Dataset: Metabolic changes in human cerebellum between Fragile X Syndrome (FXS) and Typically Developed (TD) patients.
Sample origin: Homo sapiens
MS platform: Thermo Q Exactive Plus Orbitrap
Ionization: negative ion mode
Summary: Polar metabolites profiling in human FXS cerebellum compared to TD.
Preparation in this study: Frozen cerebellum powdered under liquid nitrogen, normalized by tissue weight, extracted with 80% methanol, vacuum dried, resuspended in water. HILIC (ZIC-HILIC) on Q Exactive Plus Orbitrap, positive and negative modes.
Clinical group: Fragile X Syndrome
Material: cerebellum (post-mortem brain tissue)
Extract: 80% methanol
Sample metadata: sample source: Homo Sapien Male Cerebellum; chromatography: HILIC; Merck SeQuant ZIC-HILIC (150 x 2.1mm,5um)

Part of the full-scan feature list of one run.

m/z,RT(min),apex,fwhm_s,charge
179.057,4.36,5.8e4,10,-
155.045,4.36,5.7e4,18,-
98.035,4.36,5.3e4,4,-
176.082,4.36,5.1e4,10,-
94.029,4.36,4.9e4,12,-
237.089,4.36,4.8e4,3,-
112.039,4.36,4.7e4,19,-
205.073,4.36,4.6e4,12,-
193.073,4.36,4.5e4,19,-
155.035,4.36,4.1e4,7,-
115.050,4.36,4.0e4,15,-
159.030,4.36,4.0e4,10,-
224.094,4.36,3.5e4,6,-
227.104,4.36,3.3e4,4,-
242.105,4.36,3.2e4,3,-
240.089,4.36,3.0e4,3,-
232.084,4.36,2.7e4,6,-
226.109,4.36,2.6e4,12,-
230.068,4.36,2.5e4,3,-
141.066,4.36,2.5e4,16,-
269.116,4.36,2.5e4,7,-
266.116,4.36,2.3e4,7,-
241.121,4.36,2.0e4,9,-
231.100,4.36,1.8e4,7,-
288.959,4.38,3.6e4,13,-
72.008,4.38,3.0e4,37,-
143.034,4.38,2.9e4,13,-
258.146,4.38,2.8e4,21,-
168.102,4.41,1.9e4,22,-
116.930,4.43,5.5e4,6,-
130.086,4.43,3.0e4,40,-
82.953,4.43,2.3e4,6,-
74.989,4.43,2.0e4,7,-
221.093,4.46,5.2e4,11,1
166.061,4.46,4.6e4,10,-
94.003,4.46,4.2e4,4,-
146.054,4.46,3.2e4,7,-
169.051,4.46,2.9e4,6,-
110.043,4.46,2.8e4,6,-
195.033,4.46,2.7e4,12,-
